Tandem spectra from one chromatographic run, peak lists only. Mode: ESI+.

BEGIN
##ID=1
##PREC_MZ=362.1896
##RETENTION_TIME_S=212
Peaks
362.1890:100
319.1555:20
314.1400:23
299.0912:23
269.1241:21
218.1090:24
206.1153:55
192.1002:20
185.0643:23
180.1088:26
144.0745:20
133.0824:31
130.0634:21
89.0580:25
END

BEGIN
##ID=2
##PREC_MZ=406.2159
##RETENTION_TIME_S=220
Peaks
406.2156:100
292.2006:28
264.2051:10
180.0987:10
174.1257:12
172.0041:66
156.0098:19
134.0940:10
129.0655:11
125.1048:13
124.0366:33
120.0786:15
108.0436:19
89.0572:17
END

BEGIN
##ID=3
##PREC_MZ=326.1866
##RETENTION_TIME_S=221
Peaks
214.1165:59
197.0908:22
187.0878:33
169.0770:37
157.0992:24
156.0458:64
138.0350:76
131.0836:40
129.0668:27
127.0481:100
117.0676:34
100.0737:25
98.0042:28
91.0525:51
END

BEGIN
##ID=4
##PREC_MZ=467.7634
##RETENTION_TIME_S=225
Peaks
466.2184:7
466.1416:11
465.1566:10
347.1702:100
345.1802:17
345.1439:7
301.1636:8
182.0902:9
181.1014:8
180.1000:13
174.0902:8
156.0740:16
120.0770:9
110.0711:17
END

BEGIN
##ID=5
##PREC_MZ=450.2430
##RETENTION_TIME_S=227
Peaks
450.2396:100
448.2274:5
447.2300:7
308.1145:5
299.1047:5
244.0950:7
214.0163:8
180.0997:11
166.0876:6
146.0986:5
144.0766:8
133.0823:6
120.0814:4
89.0581:8
END

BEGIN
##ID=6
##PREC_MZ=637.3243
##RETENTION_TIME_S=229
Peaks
637.3228:33
634.3407:1
633.8399:2
513.2407:4
512.2391:11
470.2592:4
469.2558:15
468.2513:2
346.1783:2
345.1752:21
344.1718:100
343.1640:36
329.1476:1
271.1428:2
END

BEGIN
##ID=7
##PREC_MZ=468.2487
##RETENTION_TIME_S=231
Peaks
468.2431:11
345.1749:34
345.1312:5
344.1715:100
343.1659:21
285.1597:10
271.1461:6
180.0995:8
178.0867:3
166.0844:4
156.0730:4
124.0737:3
120.0777:3
110.0693:8
END

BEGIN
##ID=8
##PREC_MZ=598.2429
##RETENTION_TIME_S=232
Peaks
425.2224:24
424.2202:75
416.1636:63
406.2050:17
405.1993:20
390.1819:28
277.1537:22
261.1562:19
260.1492:67
259.1411:54
156.0090:100
147.0643:18
129.0540:19
84.0784:35
END

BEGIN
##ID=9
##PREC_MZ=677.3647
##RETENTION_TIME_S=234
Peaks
677.3646:100
675.3450:5
675.2473:5
674.8608:10
674.3571:7
674.2711:5
481.2687:5
437.2327:6
430.1943:4
261.1297:4
180.0991:9
133.0824:14
131.0681:6
89.0579:8
END

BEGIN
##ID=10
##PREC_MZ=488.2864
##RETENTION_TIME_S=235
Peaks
488.2856:18
367.1594:3
345.1427:8
256.0262:9
197.1097:9
196.1059:100
184.1039:4
180.0989:9
179.1011:3
178.0951:21
168.1006:4
166.0848:3
138.0891:3
110.0690:6
END

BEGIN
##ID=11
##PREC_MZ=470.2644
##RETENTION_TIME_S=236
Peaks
470.2633:42
347.1880:3
346.1833:22
346.1294:3
345.1797:100
344.1722:5
285.1572:5
272.1508:3
271.1411:2
194.0797:2
180.0997:5
166.0839:11
126.0889:7
83.0848:3
END

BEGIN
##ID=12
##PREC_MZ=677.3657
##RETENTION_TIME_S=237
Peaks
677.3643:100
675.3602:8
674.8605:7
674.3546:11
525.2865:5
481.2662:4
437.2398:5
431.2092:4
349.1786:3
180.0990:4
177.1092:7
133.0837:17
111.0425:4
89.0581:10
END

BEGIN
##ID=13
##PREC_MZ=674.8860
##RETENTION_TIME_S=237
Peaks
604.2343:18
481.2659:24
437.2365:26
393.2138:23
392.2010:19
243.1192:25
180.0998:26
177.1103:29
166.0844:21
156.0104:19
133.0845:100
131.0683:18
111.0400:18
89.0576:57
END

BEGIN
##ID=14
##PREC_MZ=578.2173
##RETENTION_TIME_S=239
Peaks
560.2059:9
421.1968:16
405.1972:30
404.1929:100
403.1851:10
387.1901:7
371.1418:6
334.1277:12
295.1290:10
248.1264:5
216.1366:7
200.1413:14
156.0092:16
84.0794:23
END

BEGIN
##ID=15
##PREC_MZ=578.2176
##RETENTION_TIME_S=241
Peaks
421.1972:12
406.1879:9
405.1999:25
404.1953:100
403.1848:10
389.2027:8
388.1941:25
387.1882:9
371.1437:7
334.1281:15
200.1427:12
180.0997:15
156.0093:22
84.0785:32
END

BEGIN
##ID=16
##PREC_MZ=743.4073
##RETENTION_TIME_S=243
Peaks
743.4011:100
740.3894:9
697.3488:8
569.3094:9
557.2761:8
481.2498:10
437.2304:13
180.0986:18
177.1110:23
166.0860:9
155.0676:9
133.0843:64
116.0678:8
89.0571:18
END

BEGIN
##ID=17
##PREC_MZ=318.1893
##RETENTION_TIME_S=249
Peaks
271.1422:6
214.1167:34
197.0903:14
171.0932:29
157.0990:15
143.0836:6
141.0540:8
140.0509:100
131.0835:21
129.0679:14
127.0483:44
117.0679:13
100.0740:10
91.0525:24
END

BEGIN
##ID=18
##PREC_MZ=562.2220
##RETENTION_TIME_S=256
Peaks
394.2407:22
393.2378:100
390.2029:30
375.2231:20
320.1480:53
252.1722:10
208.0932:10
202.1569:72
181.1022:15
180.1001:65
172.0045:23
156.0088:11
113.0581:9
98.0035:10
END

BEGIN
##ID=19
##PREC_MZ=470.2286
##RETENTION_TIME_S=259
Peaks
468.2805:3
468.1940:3
412.2233:4
347.1563:15
346.1454:24
345.1430:100
330.1316:4
327.1322:4
317.1482:3
309.1250:3
287.1398:7
284.1274:3
197.1304:3
180.1007:10
END

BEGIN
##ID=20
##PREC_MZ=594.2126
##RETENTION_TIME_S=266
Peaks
470.2642:25
421.1912:33
420.1876:100
416.1662:23
345.1788:19
344.1714:30
263.1734:37
261.1574:50
260.1474:18
259.1429:21
180.1019:37
172.0052:20
156.0096:90
84.0781:47
END

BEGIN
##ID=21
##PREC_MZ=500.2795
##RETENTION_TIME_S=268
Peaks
500.2818:100
382.3472:7
381.3352:23
380.3306:71
364.1576:6
363.1521:13
348.1240:9
346.1459:18
345.1445:50
301.1480:12
271.1044:6
202.0806:7
180.1010:10
124.0735:6
END

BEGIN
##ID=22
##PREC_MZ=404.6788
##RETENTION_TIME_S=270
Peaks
361.1898:26
304.1402:9
214.1164:23
203.0830:8
197.0901:19
172.0403:10
157.0984:7
131.0834:14
127.0484:53
117.0676:10
116.0148:23
100.0738:12
98.0042:100
91.0522:16
END

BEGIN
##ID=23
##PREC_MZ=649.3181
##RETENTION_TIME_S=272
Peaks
649.3170:79
590.2618:21
589.2695:48
588.2653:100
473.2557:18
410.1863:13
349.1753:17
252.1715:14
240.1317:70
222.1208:43
196.1064:32
180.1008:23
151.0867:18
139.0837:13
END

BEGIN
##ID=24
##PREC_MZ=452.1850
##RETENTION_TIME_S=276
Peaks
280.2090:6
279.2048:28
261.1938:6
207.1188:8
206.1156:58
203.1604:18
202.1571:100
172.0043:21
162.0892:4
146.0943:15
129.0682:13
124.0375:13
120.0789:25
108.0430:5
END

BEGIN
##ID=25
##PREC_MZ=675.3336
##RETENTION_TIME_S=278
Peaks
675.3329:88
590.2692:13
589.2671:43
588.2646:100
473.2555:11
393.1630:8
349.1731:7
266.1488:25
196.1061:26
169.0945:7
153.0645:7
151.0851:14
100.0739:26
98.0043:8
END

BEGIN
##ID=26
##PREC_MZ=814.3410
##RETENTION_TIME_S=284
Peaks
814.3409:100
759.3027:1
758.3022:4
757.3016:10
756.2995:26
642.2926:1
641.2880:3
630.2571:1
629.2601:3
628.2575:10
443.1567:1
442.1554:2
209.0704:1
END

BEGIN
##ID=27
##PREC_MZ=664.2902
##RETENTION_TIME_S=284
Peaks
509.2469:14
508.2472:42
491.2383:10
490.2387:23
393.2016:25
392.1986:100
272.0570:38
263.1749:21
254.0467:17
245.1620:11
241.0978:30
156.0088:41
113.0581:54
69.0322:26
END

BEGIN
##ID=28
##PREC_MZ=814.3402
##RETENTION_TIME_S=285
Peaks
814.3411:100
812.3269:1
759.2991:1
758.2995:5
757.3029:13
756.2988:29
642.2944:1
641.2898:4
630.2530:1
629.2632:3
628.2582:9
584.2668:1
442.1567:2
180.1009:1
END

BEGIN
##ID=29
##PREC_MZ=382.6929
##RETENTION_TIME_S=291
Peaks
214.1147:12
197.0900:11
171.0935:31
157.0981:9
143.0825:18
141.0597:9
140.0511:100
138.0357:11
131.0829:17
127.0478:28
117.0680:14
100.0729:13
98.0044:11
91.0531:12
END

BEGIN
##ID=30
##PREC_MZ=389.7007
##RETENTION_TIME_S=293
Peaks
361.1878:12
358.2098:7
214.1146:13
197.0849:10
171.0926:29
156.0120:6
142.0458:6
141.0544:6
140.0508:100
131.0844:14
127.0474:32
117.0673:8
100.0751:7
91.0519:6
END

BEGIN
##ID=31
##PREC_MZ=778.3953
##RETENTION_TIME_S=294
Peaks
778.3967:7
609.3145:11
608.3068:32
606.2751:11
592.3040:10
591.3014:52
590.2975:100
503.2252:6
491.2677:7
448.2581:17
177.1089:12
133.0839:34
102.0652:7
89.0579:20
END

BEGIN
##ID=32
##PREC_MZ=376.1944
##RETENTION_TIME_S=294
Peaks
361.1917:12
335.2093:4
214.1179:17
197.0890:9
171.0934:33
143.0831:4
141.0525:5
140.0506:100
131.0838:14
129.0667:4
127.0487:17
117.0681:10
100.0746:10
91.0523:12
END

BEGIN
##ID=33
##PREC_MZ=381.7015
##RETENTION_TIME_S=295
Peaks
361.1853:10
214.1176:13
197.0909:4
171.0916:28
157.0989:6
151.0742:5
141.0543:14
140.0503:100
131.0835:13
129.0691:5
127.0475:22
120.0780:5
117.0682:7
91.0527:12
END

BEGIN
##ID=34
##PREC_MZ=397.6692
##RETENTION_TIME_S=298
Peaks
268.1096:18
252.1733:13
250.0981:15
213.0678:14
195.0558:16
187.0876:12
171.0738:11
169.0771:8
156.0459:12
155.0255:29
138.0356:22
127.0488:12
98.0037:100
91.0517:8
END

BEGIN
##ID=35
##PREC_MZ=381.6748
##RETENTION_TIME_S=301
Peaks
361.1886:18
346.2722:17
260.1031:15
214.1163:27
197.0902:16
140.0502:20
131.0831:20
127.0476:60
126.0348:20
117.0678:20
116.0137:39
100.0739:16
98.0041:100
91.0526:16
END

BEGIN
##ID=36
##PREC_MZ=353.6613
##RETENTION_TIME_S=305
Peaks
252.1720:18
171.0930:37
144.0737:5
143.0845:4
142.0461:6
141.0539:6
140.0506:100
131.0822:11
127.0475:13
120.0787:4
117.0674:7
98.0039:57
91.0526:7
70.9925:4
END

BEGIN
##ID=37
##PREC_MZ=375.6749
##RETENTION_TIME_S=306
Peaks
361.1890:8
252.1723:12
171.0924:36
153.0634:6
145.0950:8
143.0815:8
141.0532:11
140.0505:100
131.0835:15
127.0480:28
117.0675:12
116.0140:19
98.0038:76
91.0522:14
END

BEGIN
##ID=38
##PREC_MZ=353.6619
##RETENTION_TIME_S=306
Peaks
252.1727:22
198.0179:7
171.0928:44
144.0747:7
142.0470:8
141.0518:10
140.0508:100
138.0338:21
131.0807:17
127.0494:24
120.0793:11
117.0660:14
98.0038:94
91.0517:15
END

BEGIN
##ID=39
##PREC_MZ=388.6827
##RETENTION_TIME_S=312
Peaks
361.1890:29
304.1396:27
260.1040:20
214.1162:34
197.0896:23
171.0926:26
159.0199:15
140.0505:72
131.0832:20
127.0480:85
117.0676:16
116.0144:50
98.0039:100
91.0524:20
END

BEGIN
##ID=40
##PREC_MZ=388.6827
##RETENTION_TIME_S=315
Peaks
361.1883:21
304.1387:13
214.1163:25
197.0896:18
171.0923:19
159.0200:14
140.0505:54
131.0831:19
127.0479:79
117.0677:18
116.0142:51
100.0736:16
98.0039:100
91.0525:22
END

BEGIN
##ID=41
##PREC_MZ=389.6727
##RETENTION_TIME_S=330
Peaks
341.1620:12
252.1725:17
252.1140:34
198.0792:14
197.0715:74
171.0924:41
141.0536:9
140.0504:100
131.0835:7
127.0474:8
117.0677:7
99.0052:6
98.0038:94
91.0520:7
END

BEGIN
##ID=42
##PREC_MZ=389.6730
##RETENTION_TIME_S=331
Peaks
341.1605:9
252.1711:11
252.1143:31
198.0802:11
197.0714:68
171.0921:33
141.0542:10
140.0505:100
131.0836:10
127.0469:7
117.0683:7
99.0065:6
98.0037:98
91.0519:6
END

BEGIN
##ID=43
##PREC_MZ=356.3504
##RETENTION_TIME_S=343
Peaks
356.3504:44
285.2157:4
252.1727:14
216.1919:9
197.0717:24
186.2198:8
171.0934:16
142.0467:5
141.0523:8
140.0504:100
131.0841:12
117.0678:10
107.0822:4
98.0040:48
END

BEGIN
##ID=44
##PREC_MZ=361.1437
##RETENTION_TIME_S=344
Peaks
332.1454:3
252.1720:9
197.0722:9
171.0926:20
142.0464:5
141.0542:11
140.0505:100
131.0834:7
129.0685:4
120.0789:3
117.0676:6
98.0038:47
91.0516:6
70.9931:3
END

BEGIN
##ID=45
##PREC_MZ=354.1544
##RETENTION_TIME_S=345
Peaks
253.1786:3
252.1728:15
197.0711:10
171.0928:17
143.0839:4
141.0527:4
140.0503:100
117.0682:6
107.0823:3
99.9994:3
99.0021:4
98.0044:37
91.0534:5
70.9935:3
END

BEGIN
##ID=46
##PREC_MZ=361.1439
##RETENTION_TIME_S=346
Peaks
252.1719:13
197.0706:8
171.0928:15
143.0859:4
142.0454:4
141.0524:13
140.0502:100
131.0829:7
120.0805:3
117.0666:3
99.0077:4
98.0038:51
91.0520:8
70.9938:4
END

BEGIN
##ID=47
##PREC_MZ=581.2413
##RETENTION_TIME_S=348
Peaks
581.2423:100
579.3489:4
537.3155:2
535.2462:3
521.2202:4
520.2467:3
519.2385:4
507.2588:3
489.1938:2
488.1823:13
END

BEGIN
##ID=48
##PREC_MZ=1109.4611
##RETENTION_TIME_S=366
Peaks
953.4176:15
563.2252:40
562.2195:87
419.1820:15
418.1768:89
393.2030:13
392.1974:60
389.2014:16
261.1585:16
246.1665:13
245.1625:100
241.0993:30
202.1568:13
156.0090:36
END

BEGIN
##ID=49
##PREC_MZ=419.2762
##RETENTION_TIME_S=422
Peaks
419.2778:100
357.2297:5
341.2275:1
340.2242:2
339.2191:10
321.2082:6
294.1406:1
171.0624:1
142.0569:1
END

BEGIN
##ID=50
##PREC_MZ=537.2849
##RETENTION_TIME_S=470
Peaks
537.2862:100
522.2618:5
510.2985:13
509.2914:34
508.2571:4
498.2821:12
497.2777:39
450.2420:2
442.2191:4
441.2107:4
437.2736:8
435.2088:3
363.1666:4
END

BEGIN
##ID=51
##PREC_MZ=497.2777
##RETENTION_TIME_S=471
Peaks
497.2792:100
442.2155:10
441.2125:27
128.9518:8
END

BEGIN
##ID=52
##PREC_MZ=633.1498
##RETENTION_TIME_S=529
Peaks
633.1493:100
361.0326:5
358.0689:5
357.0670:10
356.0714:7
355.0724:9
301.0677:3
299.0569:5
287.0026:4
286.0036:5
267.0009:4
226.0602:4
225.0608:10
223.0629:3
END

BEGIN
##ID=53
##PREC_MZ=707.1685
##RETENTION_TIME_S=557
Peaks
707.1691:100
446.7116:2
401.2958:2
372.1035:2
358.0617:2
357.0669:4
356.0653:5
355.0732:3
301.0597:2
285.0020:2
283.0445:2
281.0472:3
223.0628:3
184.8889:3
END

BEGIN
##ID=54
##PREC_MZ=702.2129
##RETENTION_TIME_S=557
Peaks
372.1016:11
371.0984:23
361.0273:14
359.0247:37
357.0607:22
356.0684:38
355.0663:100
341.0178:29
301.0550:11
299.0583:34
285.0026:12
281.0472:21
266.9960:15
223.0620:29
END

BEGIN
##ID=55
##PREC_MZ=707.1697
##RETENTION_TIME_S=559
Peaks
707.1697:100
356.0664:7
355.0671:5
184.8838:9
END

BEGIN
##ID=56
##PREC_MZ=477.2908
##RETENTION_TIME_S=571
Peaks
461.2570:7
366.1679:12
365.1641:40
311.1101:3
310.1093:9
309.1029:61
307.1114:5
271.0526:5
255.0469:3
254.0436:10
253.0394:100
184.8866:8
147.1144:11
91.0524:7
END

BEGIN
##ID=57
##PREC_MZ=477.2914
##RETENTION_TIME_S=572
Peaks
421.2266:5
366.1721:9
365.1673:33
327.1178:7
310.1073:19
309.1028:66
307.1080:12
254.0414:14
253.0391:100
185.8881:8
184.8882:25
182.8920:5
147.1160:6
91.0527:8
END

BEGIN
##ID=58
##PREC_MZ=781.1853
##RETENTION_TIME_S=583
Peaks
781.1884:100
371.0958:2
358.0677:3
357.0701:3
356.0655:3
355.0675:3
343.0168:2
342.7717:3
301.0567:2
283.0487:2
281.0438:2
224.0644:2
223.0614:3
149.0432:2
END

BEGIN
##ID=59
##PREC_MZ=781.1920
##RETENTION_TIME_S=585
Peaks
781.1890:100
359.0282:4
357.0668:11
356.0668:10
355.0670:6
344.7663:4
342.7697:11
341.0224:4
284.8109:5
END

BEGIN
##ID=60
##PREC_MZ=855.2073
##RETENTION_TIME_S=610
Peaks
855.2078:100
447.1183:5
429.0895:7
374.0969:5
372.1051:7
371.1017:7
359.0312:9
357.0676:22
356.0708:8
355.0695:19
342.7691:9
341.0188:5
281.0471:5
147.0590:7
END

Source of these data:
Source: Homo sapiens
MS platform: maXis
Preparation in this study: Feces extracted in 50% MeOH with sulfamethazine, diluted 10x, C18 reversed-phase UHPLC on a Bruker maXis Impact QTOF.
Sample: clinical group: HIV infection with opioid and methamphetamine addiction; material: feces; treatment: no buffer; method: C18 RP-UHPLC, Bruker maXis Impact; extract: 50% methanol
Data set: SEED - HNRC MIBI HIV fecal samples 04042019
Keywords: CMI, SEED, HIV, fecal, Human
